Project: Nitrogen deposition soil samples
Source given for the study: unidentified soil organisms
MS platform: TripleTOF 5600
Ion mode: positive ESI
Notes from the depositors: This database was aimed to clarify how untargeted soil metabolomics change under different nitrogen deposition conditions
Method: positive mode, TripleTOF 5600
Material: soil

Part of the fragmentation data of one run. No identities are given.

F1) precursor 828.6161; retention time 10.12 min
828.613 <100>;
461.322 <37>;
761.545 <19>;
743.529 <14>;
761.578 <11>;
743.569 <11>;
461.344 <8>;
443.309 <7>;
711.508 <5>;
407.312 <4>;
125.096 <4>;
792.532 <3>;
349.237 <3>;
265.177 <3>

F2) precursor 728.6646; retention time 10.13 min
665.595 <100>;
401.351 <39>;
384.325 <39>;
683.598 <28>;
705.599 <28>;
705.564 <12>;
683.659 <7>;
355.299 <7>;
711.534 <4>;
647.624 <3>;
728.659 <3>;
693.560 <3>;
664.634 <3>;
105.072 <2>

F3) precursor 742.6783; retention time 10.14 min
665.600 <100>;
683.612 <48>;
381.384 <35>;
384.327 <35>;
401.349 <34>;
706.615 <7>;
645.648 <5>;
364.362 <5>;
647.623 <4>;
100.113 <4>;
355.304 <4>;
105.070 <3>;
725.442 <3>;
381.343 <3>

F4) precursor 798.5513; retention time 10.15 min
763.597 <100>;
229.125 <87>;
798.547 <77>;
411.373 <49>;
425.197 <37>;
781.500 <34>;
401.348 <24>;
384.327 <18>;
395.370 <12>;
265.218 <10>;
227.181 <9>

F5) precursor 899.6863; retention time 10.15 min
882.678 <100>;
881.610 <67>;
705.607 <30>

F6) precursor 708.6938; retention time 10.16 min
645.635 <100>;
663.635 <72>;
381.377 <37>;
645.604 <34>;
364.357 <27>;
663.665 <20>;
381.389 <18>;
690.568 <13>;
663.600 <9>;
673.503 <8>;
690.605 <6>;
424.373 <5>;
690.510 <4>;
109.100 <3>

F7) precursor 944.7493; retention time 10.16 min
944.755 <100>;
681.582 <79>;
847.713 <64>;
891.635 <59>;
909.700 <56>;
909.628 <39>;
607.533 <34>;
361.273 <31>;
829.709 <30>;
927.696 <28>;
708.572 <25>;
708.602 <25>;
633.508 <23>;
891.668 <21>

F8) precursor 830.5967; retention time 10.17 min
830.587 <100>;
241.219 <40>;
639.563 <24>;
427.300 <24>;
184.073 <17>;
812.666 <15>;
343.259 <14>;
812.576 <14>;
683.582 <11>;
361.276 <10>;
395.363 <10>;
427.317 <10>;
613.394 <9>;
665.594 <7>

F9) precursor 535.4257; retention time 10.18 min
332.295 <100>;
535.419 <89>;
248.201 <72>;
290.242 <28>;
381.286 <24>;
281.053 <16>;
261.192 <15>;
250.253 <11>;
213.108 <9>;
503.111 <7>;
493.369 <7>;
503.096 <6>;
94.066 <5>;
297.190 <5>

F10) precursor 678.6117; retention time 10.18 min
397.346 <100>;
678.614 <44>;
660.585 <34>;
629.482 <22>;
366.368 <18>;
121.066 <17>;
660.622 <16>;
135.118 <12>;
80.052 <11>;
615.502 <9>;
607.576 <9>;
121.100 <8>;
89.064 <7>;
199.146 <7>

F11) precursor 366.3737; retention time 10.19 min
349.344 <100>;
69.071 <58>;
97.102 <52>;
83.084 <50>;
121.101 <40>;
95.085 <38>;
149.132 <35>;
111.080 <35>;
57.072 <31>;
55.056 <31>;
135.118 <31>;
81.071 <30>;
97.066 <27>;
331.325 <27>

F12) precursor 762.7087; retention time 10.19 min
397.348 <100>;
667.601 <24>;
121.066 <21>;
285.233 <7>;
275.278 <6>;
385.331 <6>;
645.632 <6>;
685.609 <4>;
135.080 <4>;
703.647 <4>;
685.620 <4>;
109.103 <4>;
744.605 <3>;
398.345 <3>

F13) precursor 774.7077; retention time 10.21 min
409.347 <100>;
395.377 <25>;
83.087 <23>;
665.600 <23>;
739.602 <20>;
269.188 <14>;
693.642 <12>;
701.622 <11>;
701.600 <10>;
291.193 <9>;
695.581 <8>;
679.567 <8>;
121.066 <8>;
325.267 <7>

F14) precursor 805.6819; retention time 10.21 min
409.345 <100>;
397.343 <85>;
121.065 <15>;
83.087 <11>;
263.287 <8>;
275.274 <7>;
163.145 <6>;
313.248 <4>;
787.540 <4>;
788.511 <4>;
179.182 <3>;
312.299 <3>;
231.178 <3>;
71.087 <3>

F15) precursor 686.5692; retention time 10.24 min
668.613 <100>;
609.482 <30>;
386.345 <27>;
387.344 <21>;
686.559 <14>;
402.355 <13>;
403.378 <11>;
165.088 <11>;
669.620 <10>;
401.354 <10>;
384.316 <10>;
429.377 <9>;
404.373 <9>;
385.329 <6>

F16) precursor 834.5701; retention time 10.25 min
834.568 <100>;
799.523 <48>;
817.539 <43>;
443.282 <9>;
199.134 <9>;
781.503 <8>;
781.539 <8>;
817.505 <8>;
525.357 <6>;
817.597 <5>;
763.636 <5>;
543.369 <4>;
279.197 <3>;
485.328 <3>

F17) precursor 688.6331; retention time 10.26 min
653.594 <100>;
688.637 <31>;
384.331 <22>;
671.619 <21>;
401.347 <21>;
372.323 <19>;
389.354 <18>;
372.337 <13>;
386.342 <12>;
671.598 <10>;
670.605 <6>;
670.654 <6>;
625.499 <6>;
671.565 <6>

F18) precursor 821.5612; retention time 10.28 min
821.567 <100>;
195.036 <22>;
803.561 <14>;
659.564 <8>;
227.124 <6>;
804.597 <3>;
732.648 <3>;
109.099 <3>;
786.521 <2>;
768.671 <2>;
732.558 <1>;
537.285 <1>

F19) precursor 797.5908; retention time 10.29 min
744.613 <100>;
779.562 <51>;
779.586 <51>;
695.555 <36>

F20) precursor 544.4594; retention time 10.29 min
526.438 <100>;
526.457 <51>;
544.467 <22>;
509.422 <16>;
508.433 <16>;
268.266 <16>;
250.255 <15>;
526.485 <11>;
509.401 <7>;
508.423 <7>;
125.130 <7>;
107.084 <7>;
95.086 <5>;
55.056 <4>

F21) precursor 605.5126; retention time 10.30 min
542.448 <100>;
207.102 <79>;
178.123 <73>;
476.231 <43>;
532.309 <36>;
263.162 <35>;
587.540 <29>;
560.459 <28>;
121.064 <26>;
264.171 <26>;
177.124 <21>;
87.044 <18>;
214.253 <11>;
163.074 <10>

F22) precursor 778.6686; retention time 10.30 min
743.591 <100>;
395.365 <41>;
413.373 <37>;
711.592 <31>;
563.475 <22>;
503.421 <21>;
760.559 <19>;
203.175 <13>;
711.613 <12>;
109.099 <12>;
95.086 <11>;
125.094 <10>;
377.316 <9>;
119.081 <8>

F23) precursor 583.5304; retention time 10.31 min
411.357 <100>;
283.263 <11>;
547.518 <11>;
565.449 <10>;
565.537 <10>;
265.242 <9>;
547.494 <7>;
565.482 <5>;
565.512 <5>;
397.344 <5>;
511.501 <5>;
213.183 <4>;
247.241 <4>;
109.099 <4>

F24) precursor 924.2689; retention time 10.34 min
355.070 <100>;
924.263 <97>;
371.103 <84>;
429.087 <79>;
445.122 <48>;
341.016 <33>;
281.049 <25>;
267.000 <13>;
889.255 <10>;
223.065 <8>;
519.125 <8>;
297.086 <8>;
889.189 <7>;
889.219 <6>

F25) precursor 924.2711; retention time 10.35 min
355.069 <100>;
924.263 <86>;
429.086 <78>;
371.099 <68>;
445.119 <47>;
281.053 <26>;
341.021 <22>;
266.998 <17>;
889.232 <15>;
223.061 <10>;
519.129 <7>;
889.206 <7>;
503.114 <7>;
297.086 <6>

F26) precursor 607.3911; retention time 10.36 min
495.264 <100>;
551.321 <73>;
607.389 <57>;
439.209 <34>;
383.140 <28>;
327.072 <9>;
327.085 <9>;
495.312 <5>;
80.049 <3>;
307.114 <3>

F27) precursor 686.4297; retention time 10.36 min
668.615 <100>;
80.050 <46>;
386.341 <38>;
387.336 <36>;
495.266 <29>;
385.331 <20>;
686.421 <19>;
607.395 <17>;
439.207 <17>;
384.331 <16>;
404.372 <13>;
669.615 <11>;
402.354 <11>;
669.639 <10>

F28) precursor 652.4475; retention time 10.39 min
495.265 <100>;
607.388 <83>;
617.516 <69>;
551.329 <57>;
652.455 <51>;
439.207 <41>;
339.290 <20>;
383.138 <16>;
327.077 <9>;
635.466 <8>;
279.230 <8>;
353.277 <7>;
616.534 <7>;
187.105 <4>

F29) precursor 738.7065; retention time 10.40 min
703.668 <100>;
738.706 <61>;
677.697 <50>;
685.657 <16>;
703.524 <7>;
659.683 <7>;
702.638 <7>;
720.659 <7>;
145.098 <6>;
412.371 <6>;
720.692 <6>;
720.722 <6>;
721.540 <5>;
721.589 <5>

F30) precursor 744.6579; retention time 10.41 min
667.610 <100>;
685.622 <34>;
386.341 <31>;
384.326 <20>;
401.353 <14>;
403.366 <13>;
355.301 <3>;
184.073 <2>

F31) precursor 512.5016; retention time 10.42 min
102.126 <100>;
494.459 <43>;
101.059 <36>;
80.051 <22>;
97.099 <19>;
123.112 <16>;
512.501 <11>;
494.433 <11>;
95.087 <5>

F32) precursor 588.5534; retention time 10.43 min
476.315 <100>;
532.379 <48>;
405.443 <40>;
476.354 <23>;
97.105 <18>;
570.545 <18>;
395.361 <15>;
85.105 <14>;
553.462 <14>;
531.367 <14>;
111.119 <12>;
413.363 <12>;
532.402 <10>;
69.072 <9>

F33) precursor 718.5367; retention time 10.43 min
665.594 <100>;
701.618 <47>;
384.325 <35>;
401.352 <29>;
683.604 <26>;
355.297 <4>;
367.300 <3>;
184.074 <2>

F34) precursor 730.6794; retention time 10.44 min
667.609 <100>;
386.342 <34>;
685.622 <34>;
707.601 <25>;
384.327 <22>;
403.368 <20>;
401.352 <19>;
730.677 <11>;
668.598 <4>;
355.298 <3>;
105.071 <3>

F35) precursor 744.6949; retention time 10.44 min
667.609 <100>;
386.342 <34>;
685.623 <33>;
744.695 <18>;
384.326 <17>;
403.368 <17>;
401.354 <16>;
355.303 <3>;
105.070 <2>

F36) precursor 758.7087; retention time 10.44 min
758.709 <100>;
667.616 <37>;
386.334 <36>;
74.098 <26>;
384.323 <20>;
401.347 <18>;
411.359 <17>;
685.641 <14>;
685.610 <14>;
667.660 <12>;
384.345 <9>;
667.584 <9>;
355.305 <8>;
395.372 <6>

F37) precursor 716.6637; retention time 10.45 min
386.342 <100>;
667.612 <65>;
384.327 <56>;
685.622 <23>;
401.357 <18>;
554.514 <17>;
105.070 <12>;
355.297 <10>;
536.509 <9>;
385.336 <7>;
403.361 <7>;
716.673 <7>;
403.375 <6>;
685.666 <5>

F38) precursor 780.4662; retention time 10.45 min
195.035 <100>;
780.464 <22>;
116.968 <22>;
681.647 <12>;
386.361 <11>;
384.332 <7>;
745.615 <6>;
720.601 <6>;
695.506 <3>

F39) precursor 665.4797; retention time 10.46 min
647.641 <100>;
383.398 <27>;
381.382 <24>;
586.436 <18>;
474.312 <10>;
530.374 <10>;
364.358 <8>;
100.112 <8>;
366.373 <7>;
418.249 <3>

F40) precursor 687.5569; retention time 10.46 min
669.617 <100>;
387.345 <32>;
388.348 <25>;
386.337 <12>;
403.361 <12>;
385.328 <12>;
404.371 <11>;
405.373 <10>;
384.325 <7>;
381.387 <5>;
401.349 <5>;
102.128 <5>;
402.359 <5>;
383.398 <4>

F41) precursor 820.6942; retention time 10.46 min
687.632 <100>;
667.619 <52>;
386.337 <33>;
685.625 <30>;
387.347 <21>;
685.639 <17>;
384.331 <16>;
136.112 <15>;
385.332 <13>;
388.349 <10>;
401.355 <8>;
403.372 <8>;
685.597 <7>;
667.579 <6>

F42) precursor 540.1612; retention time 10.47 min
283.050 <100>;
285.044 <53>;
281.051 <51>;
284.049 <40>;
507.102 <35>;
147.066 <31>;
419.031 <30>;
540.163 <28>;
282.051 <22>;
149.063 <19>;
523.134 <18>;
328.964 <15>;
326.962 <14>;
330.962 <14>

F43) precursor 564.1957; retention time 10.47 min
564.199 <100>;
46.069 <27>;
547.337 <12>;
546.485 <12>;
97.105 <3>

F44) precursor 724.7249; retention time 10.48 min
647.643 <100>;
665.654 <70>;
383.399 <16>;
381.385 <15>;
366.373 <4>;
364.360 <3>;
100.112 <3>

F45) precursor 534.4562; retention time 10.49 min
517.216 <100>;
276.265 <33>;
173.077 <20>;
262.249 <16>;
517.270 <13>;
173.084 <11>;
499.474 <10>;
80.053 <8>;
60.082 <7>;
155.064 <5>;
345.151 <5>;
205.199 <4>;
81.071 <4>;
499.439 <3>

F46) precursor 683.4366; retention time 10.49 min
647.633 <100>;
665.593 <89>;
384.327 <39>;
401.354 <22>;
382.385 <20>;
383.390 <15>;
683.439 <12>;
381.381 <7>;
646.628 <5>;
365.365 <5>;
386.338 <4>;
629.623 <4>;
645.620 <4>;
355.296 <3>

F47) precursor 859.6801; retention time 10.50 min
647.640 <100>;
665.651 <100>;
195.037 <25>;
381.383 <9>;
383.402 <8>;
427.296 <3>;
116.969 <3>;
629.626 <2>

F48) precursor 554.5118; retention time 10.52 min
536.503 <100>;
554.507 <56>;
519.450 <53>;
536.481 <42>;
283.233 <31>;
310.310 <29>;
311.260 <24>;
280.273 <20>;
80.052 <13>;
264.255 <11>;
292.307 <10>;
292.296 <9>;
256.265 <8>;
93.075 <7>

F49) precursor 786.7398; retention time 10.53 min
748.521 <100>;
102.128 <90>;
786.742 <83>;
647.640 <45>;
669.629 <44>;
667.606 <29>;
665.656 <27>;
687.626 <24>;
122.096 <20>;
588.524 <19>;
403.363 <18>;
748.559 <18>;
624.523 <16>;
606.538 <16>

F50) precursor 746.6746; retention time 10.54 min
665.599 <100>;
701.613 <56>;
401.353 <37>;
384.328 <36>;
683.607 <24>;
669.621 <18>;
687.635 <8>;
746.679 <8>;
729.650 <5>;
355.305 <4>;
387.343 <3>;
388.350 <3>;
693.633 <3>;
668.629 <3>

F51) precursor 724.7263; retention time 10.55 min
647.641 <100>;
665.651 <81>;
707.602 <53>;
383.398 <20>;
381.385 <18>;
707.650 <7>;
364.355 <5>;
648.634 <4>;
708.625 <4>;
100.113 <3>;
366.370 <3>;
535.475 <2>;
706.545 <2>;
722.314 <2>

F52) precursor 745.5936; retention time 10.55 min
668.612 <100>;
686.624 <34>;
387.344 <17>;
384.324 <10>;
548.481 <10>;
386.341 <9>;
385.332 <9>;
401.349 <8>;
403.368 <7>;
404.373 <7>;
667.602 <6>;
402.348 <6>;
284.230 <6>;
283.230 <5>

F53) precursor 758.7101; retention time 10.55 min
758.707 <100>;
667.614 <34>;
386.337 <34>;
74.097 <34>;
384.320 <28>;
184.077 <27>;
695.656 <24>;
685.640 <22>;
384.335 <19>;
401.350 <16>;
387.335 <13>;
385.338 <11>;
395.368 <11>;
393.351 <11>

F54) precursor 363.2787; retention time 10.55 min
363.279 <100>;
186.127 <73>;
171.106 <12>;
170.090 <7>;
144.081 <5>;
173.090 <5>;
188.137 <4>;
146.093 <4>;
156.075 <3>;
80.051 <2>;
148.107 <2>

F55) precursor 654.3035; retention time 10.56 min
654.300 <100>;
145.066 <17>;
133.064 <14>;
601.506 <13>;
159.079 <12>;
636.586 <12>;
107.047 <10>;
163.083 <9>;
163.073 <9>;
147.081 <8>;
636.549 <7>;
171.084 <5>;
325.144 <5>;
109.105 <5>

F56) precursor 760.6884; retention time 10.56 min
665.597 <100>;
701.620 <57>;
384.325 <48>;
401.355 <33>;
760.686 <20>;
683.615 <16>;
355.303 <7>;
687.650 <5>;
367.298 <5>;
669.619 <3>;
386.347 <2>

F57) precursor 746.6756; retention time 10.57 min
665.597 <100>;
701.619 <52>;
723.598 <47>;
384.326 <36>;
401.354 <35>;
683.610 <22>;
669.619 <9>;
687.637 <6>;
666.594 <5>;
687.606 <4>;
702.620 <4>;
746.675 <4>;
693.632 <4>;
386.338 <3>

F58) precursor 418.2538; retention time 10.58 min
401.214 <100>;
129.054 <80>;
201.109 <71>;
46.069 <51>;
111.042 <36>;
183.097 <21>;
73.064 <13>;
191.107 <13>;
83.052 <13>;
101.063 <13>;
57.075 <9>;
107.073 <6>;
89.059 <3>

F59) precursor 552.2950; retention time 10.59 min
163.075 <100>;
552.302 <62>;
133.065 <62>;
534.484 <61>;
107.050 <51>;
145.063 <47>;
278.286 <42>;
147.080 <35>;
534.511 <35>;
325.146 <28>;
177.093 <27>;
264.269 <25>;
517.252 <23>;
516.476 <23>

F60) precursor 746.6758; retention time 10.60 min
665.601 <100>;
701.617 <53>;
384.327 <47>;
401.352 <33>;
683.606 <21>;
746.680 <9>;
355.296 <5>;
693.636 <3>;
386.344 <3>;
669.619 <3>;
666.610 <3>;
385.331 <2>;
105.072 <2>;
693.603 <2>

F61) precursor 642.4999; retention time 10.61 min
563.456 <100>;
360.327 <58>;
318.282 <19>;
276.233 <16>;
381.290 <7>;
80.051 <7>;
521.406 <6>;
342.326 <6>;
607.479 <5>;
642.509 <4>;
358.322 <3>;
109.100 <2>

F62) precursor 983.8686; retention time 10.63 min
983.860 <100>;
665.591 <86>;
401.356 <24>;
384.327 <18>;
965.842 <14>;
411.360 <10>;
947.841 <8>;
683.599 <7>;
965.881 <7>;
666.568 <5>;
666.591 <5>;
411.379 <4>;
665.641 <2>;
399.340 <2>

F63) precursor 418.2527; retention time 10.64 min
401.212 <100>;
201.110 <90>;
46.070 <38>;
129.053 <37>;
418.258 <37>;
101.061 <35>;
111.042 <24>;
401.241 <23>;
329.158 <16>;
401.372 <14>;
109.063 <11>;
183.105 <9>;
173.093 <9>;
97.063 <9>

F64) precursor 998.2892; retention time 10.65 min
998.295 <100>;
355.070 <78>;
371.100 <66>;
756.552 <51>;
429.084 <43>;
445.119 <32>;
341.016 <24>;
503.105 <23>;
281.053 <21>;
963.269 <18>;
981.883 <15>;
445.141 <12>;
756.581 <8>;
415.040 <8>

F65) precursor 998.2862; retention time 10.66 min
371.100 <100>;
355.068 <89>;
445.113 <69>;
429.086 <67>;
503.107 <47>;
998.297 <32>;
981.861 <28>;
341.019 <27>;
281.052 <26>;
963.238 <14>;
663.569 <12>;
415.041 <11>;
221.080 <10>;
963.853 <10>

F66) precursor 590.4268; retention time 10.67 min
573.296 <100>;
590.425 <74>;
173.080 <34>;
373.182 <27>;
201.107 <21>;
395.360 <15>;
341.205 <14>;
573.263 <13>;
573.412 <13>;
291.244 <13>;
183.102 <13>;
111.043 <11>;
155.068 <9>;
573.397 <9>

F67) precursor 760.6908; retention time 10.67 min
665.598 <100>;
701.617 <49>;
384.326 <31>;
401.352 <31>;
683.605 <22>;
760.691 <17>;
395.364 <8>;
355.304 <4>;
665.681 <3>;
707.559 <2>

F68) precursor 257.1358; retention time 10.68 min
257.137 <100>;
69.069 <2>

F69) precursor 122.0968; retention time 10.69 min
122.095 <100>;
79.054 <49>;
77.038 <34>;
106.063 <28>;
107.071 <22>;
120.079 <13>;
53.040 <11>;
81.070 <6>;
65.039 <5>;
78.034 <5>;
92.049 <5>;
41.043 <4>;
80.050 <4>;
66.048 <4>

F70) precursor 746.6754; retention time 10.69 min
665.596 <100>;
701.614 <48>;
384.327 <43>;
401.353 <33>;
683.606 <24>;
746.672 <7>;
355.303 <5>;
693.614 <5>;
669.607 <4>;
687.599 <3>;
666.600 <3>;
131.085 <2>;
105.070 <2>;
367.301 <2>

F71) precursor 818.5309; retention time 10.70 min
750.536 <100>;
750.580 <24>;
772.527 <13>;
645.614 <10>;
740.586 <8>;
645.660 <8>;
783.553 <6>;
381.379 <6>;
638.548 <4>;
118.125 <2>

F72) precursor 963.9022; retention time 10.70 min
963.900 <100>;
645.629 <70>;
750.540 <15>;
663.636 <14>;
945.900 <12>;
381.384 <7>;
750.503 <6>;
644.618 <3>;
945.848 <3>;
945.887 <3>;
927.894 <3>;
381.364 <3>

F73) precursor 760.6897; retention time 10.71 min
665.596 <100>;
701.619 <44>;
384.327 <32>;
401.356 <29>;
683.607 <19>;
760.694 <9>;
395.367 <4>;
702.607 <3>;
666.592 <3>;
683.647 <3>;
355.306 <2>;
386.348 <2>

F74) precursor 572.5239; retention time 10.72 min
554.519 <100>;
572.516 <77>;
555.410 <68>;
282.271 <21>;
133.090 <16>;
554.476 <15>;
554.496 <15>;
60.046 <15>;
537.443 <14>;
536.491 <14>;
536.514 <14>;
296.290 <14>;
81.076 <11>;
89.063 <10>

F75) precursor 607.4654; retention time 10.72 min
572.482 <100>;
312.262 <98>;
311.259 <64>;
607.471 <60>;
335.267 <39>;
572.460 <39>;
343.199 <37>;
590.483 <26>;
336.250 <25>;
195.041 <19>;
273.112 <18>;
243.212 <17>;
181.156 <15>;
261.231 <13>

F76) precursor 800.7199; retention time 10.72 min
701.620 <100>;
665.609 <57>;
800.708 <53>;
665.588 <51>;
683.608 <43>;
384.321 <42>;
383.398 <35>;
401.347 <34>;
647.638 <32>;
710.580 <24>;
701.587 <16>;
100.112 <14>;
384.337 <13>;
276.263 <11>

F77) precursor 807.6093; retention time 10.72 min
710.560 <100>;
807.605 <41>;
530.481 <24>;
276.272 <21>;
530.517 <17>;
548.492 <15>;
739.563 <13>;
702.630 <11>;
276.264 <9>;
259.235 <8>;
710.513 <8>;
368.320 <8>;
310.272 <7>;
402.369 <6>

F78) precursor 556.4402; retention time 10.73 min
538.515 <100>;
539.411 <38>;
252.270 <31>;
273.112 <11>;
270.272 <11>;
243.100 <11>;
286.276 <10>;
539.376 <8>;
284.284 <8>;
270.286 <7>;
240.262 <7>;
521.387 <5>;
80.052 <5>;
521.431 <4>

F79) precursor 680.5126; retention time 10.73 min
662.653 <100>;
663.471 <57>;
645.642 <36>;
382.382 <19>;
100.113 <14>;
397.433 <13>;
644.596 <12>;
607.371 <12>;
495.256 <11>;
382.408 <9>;
381.395 <9>;
364.355 <9>;
662.707 <8>;
645.520 <8>

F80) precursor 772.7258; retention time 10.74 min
738.545 <100>;
695.644 <45>;
713.631 <18>;
738.513 <15>;
412.359 <14>;
386.328 <12>;
665.591 <12>;
403.360 <9>;
429.376 <7>;
401.354 <7>;
695.676 <7>;
276.272 <6>;
412.368 <5>;
737.619 <5>

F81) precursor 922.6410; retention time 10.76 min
387.273 <100>;
922.634 <65>;
369.261 <63>;
725.564 <34>;
563.502 <29>;
549.472 <22>;
886.716 <21>;
869.661 <17>;
311.254 <15>;
851.677 <15>;
399.292 <14>;
413.258 <12>;
397.307 <9>;
313.275 <9>

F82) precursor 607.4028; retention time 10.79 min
195.034 <100>;
589.527 <32>;
589.468 <23>;
571.508 <18>;
343.190 <14>;
116.968 <11>;
177.125 <5>;
312.246 <3>

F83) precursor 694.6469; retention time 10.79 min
413.376 <100>;
676.672 <33>;
383.402 <11>;
676.696 <11>;
676.592 <9>;
367.379 <8>;
423.316 <8>;
384.411 <6>;
109.063 <5>;
677.489 <5>;
659.584 <5>;
694.647 <4>;
97.065 <4>;
659.533 <4>

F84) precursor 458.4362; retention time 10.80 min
413.367 <100>;
441.319 <43>;
315.179 <39>;
121.066 <27>;
165.090 <18>;
133.082 <13>;
46.069 <11>;
71.086 <7>;
45.036 <6>

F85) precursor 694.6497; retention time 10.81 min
413.377 <100>;
676.681 <45>;
676.618 <9>;
413.352 <9>;
409.427 <8>;
658.559 <5>;
369.369 <5>;
649.449 <5>;
410.419 <4>;
97.064 <4>;
384.396 <4>;
677.551 <3>;
410.402 <2>

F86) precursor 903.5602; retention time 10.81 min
903.555 <100>;
885.551 <22>;
386.349 <14>;
591.243 <8>;
885.495 <7>;
720.574 <4>;
559.232 <4>;
885.579 <2>;
184.078 <2>

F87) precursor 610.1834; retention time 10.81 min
355.068 <100>;
610.180 <48>;
266.998 <31>;
281.049 <26>;
221.083 <26>;
400.982 <16>;
73.047 <10>;
147.064 <9>;
326.963 <7>;
415.035 <7>;
371.094 <3>;
489.052 <3>;
577.119 <3>;
384.952 <3>

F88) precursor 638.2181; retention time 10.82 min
620.610 <100>;
400.971 <46>;
266.999 <39>;
603.473 <32>;
355.367 <26>;
620.547 <20>;
281.053 <19>;
638.211 <18>;
621.497 <15>;
147.064 <15>;
355.061 <14>;
381.383 <12>;
585.555 <10>;
364.351 <8>

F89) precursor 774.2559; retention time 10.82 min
445.124 <100>;
774.252 <92>;
701.632 <87>;
739.604 <86>;
429.086 <85>;
371.100 <79>;
266.997 <71>;
355.071 <69>;
431.414 <38>;
757.604 <29>;
665.616 <27>;
74.098 <25>;
281.050 <22>;
384.319 <21>

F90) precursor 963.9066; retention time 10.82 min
963.900 <100>;
645.627 <57>;
945.894 <16>;
663.638 <14>;
381.382 <7>;
927.883 <4>;
364.359 <2>

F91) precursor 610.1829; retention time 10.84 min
355.070 <100>;
610.183 <48>;
267.000 <30>;
281.052 <29>;
221.085 <28>;
400.986 <18>;
73.048 <10>;
415.038 <8>;
147.066 <7>;
326.968 <5>;
371.100 <4>;
356.071 <4>;
489.055 <4>;
207.030 <2>
